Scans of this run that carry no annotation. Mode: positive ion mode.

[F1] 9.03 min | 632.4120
m/z (Th)	Relative
632.4114	100
520.2916	41
572.3919	34
576.3901	24
506.3366	19
630.5067	19
460.2644	18
301.2073	18
461.2708	16
546.2830	15
630.3991	15
348.1322	14
304.2433	14
427.9941	13

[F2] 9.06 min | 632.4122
m/z (Th)	Relative
632.4089	100
460.2704	30
572.3919	26
301.2133	22
520.2802	17
463.3086	13
573.3848	13
571.3643	12
377.2394	11
630.4973	11
518.2838	11
165.1783	11
630.4147	11
201.1102	11

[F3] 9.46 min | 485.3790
m/z (Th)	Relative
485.3796	100
243.2307	10
150.0916	9
167.1433	8
229.1159	8
111.0460	8
407.0685	8
262.0784	7
284.2639	7
283.2727	7
277.2395	6
312.2244	6
319.2249	6
389.4207	6

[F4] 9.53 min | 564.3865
m/z (Th)	Relative
564.3835	100
392.2453	52
561.3199	36
258.1305	31
370.2571	29
504.3600	27
505.3632	22
482.3858	20
308.2647	19
562.3298	19
310.3051	18
335.0910	18
548.5665	17
304.3196	15

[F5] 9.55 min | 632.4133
m/z (Th)	Relative
632.4129	100
308.1487	18
572.3935	15
266.1429	12
573.3976	11
249.1120	10
181.0471	10
460.2644	9
251.0907	9
263.1397	8
264.1197	8
262.1415	8
630.3909	8
378.2597	7

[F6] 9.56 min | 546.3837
m/z (Th)	Relative
546.3759	100
543.4172	30
437.2114	26
185.0780	26
434.2486	25
432.2325	23
207.0650	18
201.0791	18
490.2975	17
209.0866	15
544.4176	13
377.1990	12
295.2576	11
186.0858	11

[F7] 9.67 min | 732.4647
m/z (Th)	Relative
732.4634	100
184.0723	42
306.1686	12
672.4387	10
203.1250	9
730.4545	9
687.4578	7
673.4393	7
612.3986	7
437.3053	6
117.0890	6
328.1948	6
645.3869	6
264.9958	6

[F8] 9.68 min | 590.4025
m/z (Th)	Relative
590.4017	100
478.2794	26
310.3179	24
477.2447	20
309.3323	16
282.1766	15
587.5558	15
376.0205	15
278.1749	14
327.2951	14
365.2935	14
588.3724	14
488.0620	14
143.1088	14

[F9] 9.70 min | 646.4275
m/z (Th)	Relative
646.4294	100
234.1479	16
586.4066	15
534.3018	11
587.4096	10
280.1542	10
474.2800	10
262.1436	8
414.2669	7
535.3160	7
216.0949	6
362.1542	5
475.2828	5
589.3749	5

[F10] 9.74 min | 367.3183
m/z (Th)	Relative
324.3268	100
325.3247	56
367.3210	27
197.0571	24
236.1314	22
162.0885	20
169.0609	19
183.1847	19
95.0502	17
123.0951	17
181.1245	16
341.2392	16
267.2753	15
229.1219	15

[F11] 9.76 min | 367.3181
m/z (Th)	Relative
324.3246	100
325.3216	41
183.1812	37
81.0727	26
214.9912	25
200.0204	25
344.9729	25
349.3179	25
344.1353	23
184.0792	22
123.1172	22
148.1243	22
138.0581	20
146.9991	20

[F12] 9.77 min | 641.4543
m/z (Th)	Relative
280.1529	100
477.3153	79
298.1638	64
278.1354	60
478.3203	45
641.4481	36
262.1485	34
639.4273	33
260.1266	26
216.1389	24
532.2896	24
333.2012	20
365.1939	20
281.1513	20

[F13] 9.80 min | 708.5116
m/z (Th)	Relative
184.0734	100
664.4509	35
551.3243	33
663.4490	27
607.3941	14
495.2687	13
705.4443	13
552.3393	13
608.3973	13
371.1543	13
165.1118	12
197.7723	11
309.3267	11
391.2513	11

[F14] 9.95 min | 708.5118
m/z (Th)	Relative
551.3272	100
663.4574	84
184.0724	70
607.3898	68
495.2693	48
664.4537	46
608.3927	30
413.2705	28
552.3322	24
496.2661	19
185.0793	18
439.2025	15
706.4310	14
706.4903	12

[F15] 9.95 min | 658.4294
m/z (Th)	Relative
658.4239	100
200.1219	37
607.3923	26
498.3927	15
656.0155	15
117.1007	15
87.0481	14
137.1139	14
246.1480	14
276.8296	14
309.2813	14
118.0923	14
446.2088	14
292.1507	13

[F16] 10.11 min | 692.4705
m/z (Th)	Relative
692.4701	100
632.4427	52
689.5149	43
690.5168	29
633.4546	18
262.1589	17
610.3536	16
689.4668	16
528.3129	15
190.9066	14
610.4736	14
239.2544	14
320.1313	13
87.0608	13

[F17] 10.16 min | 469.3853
m/z (Th)	Relative
469.3859	100
454.0697	12
247.7784	12
137.0998	12
461.1199	11
95.0831	11
323.0544	11
141.0733	11
254.1108	11
223.0918	11
365.1679	11
85.0673	10
244.2924	10
196.1262	10

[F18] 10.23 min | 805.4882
m/z (Th)	Relative
527.2943	100
415.1737	94
471.2380	59
416.1825	57
528.3054	43
619.2866	31
184.0736	30
185.0815	29
563.2172	28
733.4172	25
675.3677	24
732.4180	21
564.2255	19
150.0615	18

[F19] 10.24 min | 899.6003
m/z (Th)	Relative
899.5970	100
219.1722	20
259.1778	19
200.1236	19
261.1484	17
235.1523	14
175.1344	14
249.1104	13
476.2426	13
475.2887	13
507.3259	11
765.4488	11
775.5131	11
215.1723	11

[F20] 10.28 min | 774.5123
m/z (Th)	Relative
774.5120	100
714.4830	24
772.4902	22
334.1633	15
99.0864	11
438.2868	11
427.2663	9
97.0999	9
619.4058	9
726.3782	9
87.0423	9
637.4275	9
649.4078	9
771.5372	9

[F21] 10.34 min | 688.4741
m/z (Th)	Relative
688.4739	100
686.4509	29
628.4571	22
516.3301	15
685.4350	13
251.0936	13
629.4576	13
308.1497	12
244.1328	11
576.3430	8
157.1237	7
572.3869	7
371.2402	6
574.3322	6

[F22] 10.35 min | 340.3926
m/z (Th)	Relative
340.3913	100
267.1356	12
297.3068	11
236.1008	10
338.2895	10
135.1007	9
296.3033	8
305.2215	8
280.1298	8
184.8838	8

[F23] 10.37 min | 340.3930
m/z (Th)	Relative
340.3932	100
95.0870	12
338.3432	11
240.2300	10
69.8861	10
204.1574	9
215.0903	8
281.2489	8
296.3000	8
284.2136	8
121.0985	7
163.1456	7
184.8865	7
208.2192	7

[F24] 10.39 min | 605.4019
m/z (Th)	Relative
605.4028	100
603.4132	53
493.2752	30
226.0869	29
602.4490	26
244.1263	24
490.3114	23
545.3742	20
309.1584	20
207.0661	19
547.3955	19
546.3818	18
283.1521	17
381.1538	17

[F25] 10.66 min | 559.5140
m/z (Th)	Relative
559.5115	100
557.5182	21
157.0839	20
165.0963	19
123.1194	19
158.9631	18
133.9894	17
515.4183	17
107.9668	17
557.4395	17
95.0909	16
469.3435	16
135.0014	16
162.9958	16

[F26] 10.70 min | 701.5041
m/z (Th)	Relative
701.5060	100
459.3159	37
698.9514	28
117.0911	28
157.1538	18
684.1402	17
460.3821	17
328.2345	16
427.2583	16
97.0647	16
589.3807	15
102.0667	15
235.2497	14
617.4564	14

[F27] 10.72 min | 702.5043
m/z (Th)	Relative
702.5109	100
215.1604	45
589.3975	34
643.4743	25
488.3211	24
171.1090	23
411.2868	23
158.1121	23
280.0435	22
375.1844	22
444.7191	22
175.0921	21
460.3265	21
504.7719	21

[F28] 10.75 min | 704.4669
m/z (Th)	Relative
701.5065	100
704.4698	67
702.5142	53
206.1383	23
158.1248	21
663.4439	20
157.1211	16
233.1750	14
294.1963	14
237.1929	13
264.2716	13
108.0874	13
177.1140	13
660.5752	13

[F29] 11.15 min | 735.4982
m/z (Th)	Relative
735.4980	100
239.0898	46
733.4909	43
237.0784	25
193.0927	20
731.5242	17
449.2078	13
226.9460	13
203.1317	13
242.3052	13
523.5724	12
135.0062	12
733.9966	12
427.2979	12

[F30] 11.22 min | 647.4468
m/z (Th)	Relative
647.4457	100
229.0688	40
475.3037	18
350.1601	17
113.1402	17
645.5059	17
588.4238	15
286.1437	14
149.0611	13
211.0608	12
107.9676	11
147.0451	11
624.9432	11
350.1953	10

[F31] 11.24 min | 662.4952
m/z (Th)	Relative
662.4944	100
336.1728	19
550.3698	15
90.9801	13
157.1215	13
184.8976	12
356.0747	12
449.2729	12
256.9073	11
551.3760	11
165.0888	10
480.1416	10
475.1845	10
335.1858	10

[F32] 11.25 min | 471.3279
m/z (Th)	Relative
471.3262	100
469.3855	19
469.3976	19
221.9488	15
176.0778	15
272.9504	14
377.1548	14
357.2009	13
299.0338	12
256.0700	12
411.9445	12
236.1806	11
427.2797	11
258.9185	11

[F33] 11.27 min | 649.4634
m/z (Th)	Relative
649.4625	100
647.4407	66
537.3375	17
229.0670	14
213.0779	12
536.3197	9
538.3428	9
535.3213	9
366.1942	8
211.0596	8
329.1892	8
475.2922	8
587.4561	8
193.0445	7

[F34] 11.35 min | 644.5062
m/z (Th)	Relative
213.0756	100
535.3260	37
193.0499	33
195.0605	22
423.1949	18
231.0921	18
113.1336	15
180.0665	15
211.0598	15
73.0128	14
139.0717	14
623.4021	14
532.3593	14
469.3647	13

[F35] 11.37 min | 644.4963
m/z (Th)	Relative
391.2801	100
644.4886	78
213.0760	71
121.0642	46
195.0651	46
133.0836	43
211.0560	43
279.1590	38
255.0939	37
589.4398	36
640.9045	35
343.2101	33
641.5514	33
535.3182	33

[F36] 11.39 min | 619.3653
m/z (Th)	Relative
619.3655	100
605.4751	38
604.4841	27
615.5989	26
617.4133	24
83.0735	22
616.5759	21
617.3597	18
125.1038	16
136.9790	15
557.1484	15
328.9663	15
366.1378	15
533.2690	15

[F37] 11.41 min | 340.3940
m/z (Th)	Relative
340.3940	100
296.1435	12
313.3046	11
187.1020	10
123.1175	10
298.3060	10
338.2979	10
243.1852	9
189.1605	9
284.2950	8
293.7061	8
243.1480	8
191.1506	7
296.2928	7

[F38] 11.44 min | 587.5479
m/z (Th)	Relative
587.5477	100
585.8685	24
556.8718	22
169.0405	22
190.0170	22
324.1028	21
474.3186	21
574.8400	19
90.9767	18
109.0631	18
126.1287	18
245.1014	18
519.0432	18
303.1490	18

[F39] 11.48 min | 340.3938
m/z (Th)	Relative
340.3946	100
80.9476	21
138.0887	15
79.8763	15
202.2140	15
279.1298	12
295.1655	12
296.3279	11
230.8950	8
168.0856	7

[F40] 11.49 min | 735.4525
m/z (Th)	Relative
735.4485	100
244.1344	32
216.9254	29
80.9512	28
164.0154	27
126.8888	25
162.9986	23
345.0030	23
366.9179	21
314.9072	21
488.3392	21
733.5469	21
138.1821	20
308.1504	20

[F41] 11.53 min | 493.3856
m/z (Th)	Relative
381.2552	100
493.3842	73
269.1348	40
382.2591	19
408.7915	17
184.8882	14
489.8010	14
197.0434	12
355.1451	12
139.0011	12
374.1382	11
270.2445	11
201.0538	11
98.9203	10

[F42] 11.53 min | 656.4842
m/z (Th)	Relative
656.4821	100
544.3613	41
546.3768	26
588.5363	26
225.0752	22
118.1117	21
160.0428	20
221.0819	20
489.8029	18
320.0997	18
654.4280	17
135.0108	17
507.2541	17
331.1402	16

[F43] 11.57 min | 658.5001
m/z (Th)	Relative
658.5006	100
656.4860	60
546.3731	13
225.0743	12
434.2495	10
432.2398	10
243.0917	8
545.3668	8
544.3597	7
547.3787	6
132.9927	4
588.5276	4
655.6028	4
385.1920	4

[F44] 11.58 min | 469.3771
m/z (Th)	Relative
469.3815	100
106.0858	62
158.9632	62
184.8866	58
275.1188	58
266.9799	57
447.1875	57
231.1002	55
343.2363	55
467.4008	54
371.1027	53
288.1280	52
343.1258	52
80.9495	51

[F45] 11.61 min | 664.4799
m/z (Th)	Relative
661.4630	100
662.4656	39
664.4807	24
226.9519	10
158.9669	8
225.0731	8
660.2737	8
661.5778	7
244.1809	6
662.1957	6
356.1347	6
250.1498	6
314.9811	6
87.0469	6

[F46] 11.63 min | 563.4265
m/z (Th)	Relative
561.3211	100
563.4291	46
264.2686	34
560.5227	34
282.2811	33
515.3261	31
310.3065	16
201.0116	13
200.8566	12
125.8921	12
197.0825	12
305.0624	12
451.3037	12
311.3124	11

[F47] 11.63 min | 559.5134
m/z (Th)	Relative
559.5187	100
515.3105	55
216.9208	45
557.5049	33
323.1514	32
357.1613	31
169.0482	29
536.8787	28
406.0913	28
229.1494	28
222.9718	26
197.1188	25
265.1288	25
148.9823	24

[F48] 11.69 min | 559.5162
m/z (Th)	Relative
559.5186	100
264.2650	48
298.0347	25
357.2541	24
414.4909	22
121.0004	21
134.0910	21
217.9369	21
421.7831	21
449.2843	21
321.1537	21
489.2583	20
536.3619	20
447.3440	19

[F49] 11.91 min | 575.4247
m/z (Th)	Relative
575.4255	100
280.0305	22
573.4612	22
256.9137	17
464.3083	17
209.1901	17
353.2185	16
403.1721	16
527.3436	15
572.4924	15
573.2634	15
444.2627	14
530.4678	14
573.3605	14

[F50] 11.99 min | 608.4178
m/z (Th)	Relative
608.4139	100
295.1818	11
277.2326	10
475.5735	10
203.1700	10
477.2570	10
523.7668	10
568.8535	10
342.2053	9
441.2292	9
283.2691	9
365.2738	9
529.4140	9
417.2946	9

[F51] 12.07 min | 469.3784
m/z (Th)	Relative
469.3733	100
466.5362	63
140.0648	55
190.9002	53
162.9961	52
319.0692	50
421.3295	50
270.3066	46
287.1686	45
393.7207	45
80.9494	44
437.2849	43
343.2255	42
215.2597	40

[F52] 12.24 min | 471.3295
m/z (Th)	Relative
471.3257	100
269.0010	23
237.0858	20
133.0869	17
469.2624	16
138.9098	15
269.1444	15
423.2617	15
216.9634	14
280.8727	14
202.9581	14
343.2219	14
287.1732	13
335.2150	13

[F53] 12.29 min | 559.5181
m/z (Th)	Relative
559.5187	100
543.0126	18
557.4893	17
239.1225	16
371.2332	16
487.3600	14
438.7202	14
470.7707	14
552.7932	14
303.2076	14
515.4142	14
516.3201	14
365.3584	14
389.1193	13

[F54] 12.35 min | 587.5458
m/z (Th)	Relative
587.5461	100
478.9140	17
245.1167	15
61.8869	15
304.1186	15
162.0103	15
334.9747	13
370.7238	13
89.0624	13
158.9607	13
215.0876	13
245.0763	12
566.9646	12
216.9227	12

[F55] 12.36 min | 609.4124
m/z (Th)	Relative
609.4147	100
425.0544	24
571.2986	23
244.8427	22
299.3096	22
607.4450	21
379.1298	21
356.1269	19
147.0063	18
290.1493	18
589.3997	18
348.2111	17
441.2841	17
535.1705	17

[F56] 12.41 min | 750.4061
m/z (Th)	Relative
709.3772	100
710.3803	41
711.3828	41
712.3792	16
240.9762	8
709.4833	8
261.1717	8
233.8825	8
713.3934	8
256.0125	8
474.6858	8
271.9789	7
226.9554	7
499.0403	7

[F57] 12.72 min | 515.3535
m/z (Th)	Relative
515.3555	100
283.2644	23
271.1441	19
470.3225	19
387.2044	18
228.2446	18
313.0827	18
426.8192	17
232.0906	17
255.0660	17
256.2608	16
474.2926	15
172.8663	15
512.5114	15

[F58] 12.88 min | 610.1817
m/z (Th)	Relative
355.0675	100
299.0601	48
239.0938	39
356.0693	39
221.0844	36
357.0621	30
149.0415	25
281.0500	20
285.0120	18
417.0269	18
267.9994	17
283.2602	16
589.3994	16
415.0365	15

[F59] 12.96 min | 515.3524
m/z (Th)	Relative
515.3535	100
283.2632	22
469.3159	17
219.0885	14
228.2394	14
177.0812	14
118.0880	14
125.0949	12
296.3040	12
513.4467	12
426.8027	12
184.8826	12
375.8090	12
290.7934	11

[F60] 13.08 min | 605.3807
m/z (Th)	Relative
537.3962	100
603.4048	59
538.3991	40
327.3852	14
537.4915	14
601.4294	14
409.8290	13
602.5725	13
605.3813	12
258.2855	12
423.1552	11
538.3209	11
310.3134	11
524.2275	10

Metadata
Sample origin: Mus musculus
Mass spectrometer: maXis
Preparation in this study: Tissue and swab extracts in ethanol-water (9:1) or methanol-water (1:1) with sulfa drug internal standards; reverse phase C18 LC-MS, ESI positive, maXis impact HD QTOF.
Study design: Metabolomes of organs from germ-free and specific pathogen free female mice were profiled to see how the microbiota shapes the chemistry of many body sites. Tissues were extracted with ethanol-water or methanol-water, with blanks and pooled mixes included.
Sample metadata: method: extraction ethanol-water (9:1); C18 positive ESI; genotype: germ free; sex: female; extract: ethanol-water (9:1); health: healthy
Dataset: 3D Germ Free and Specific Pathogen Free Mice
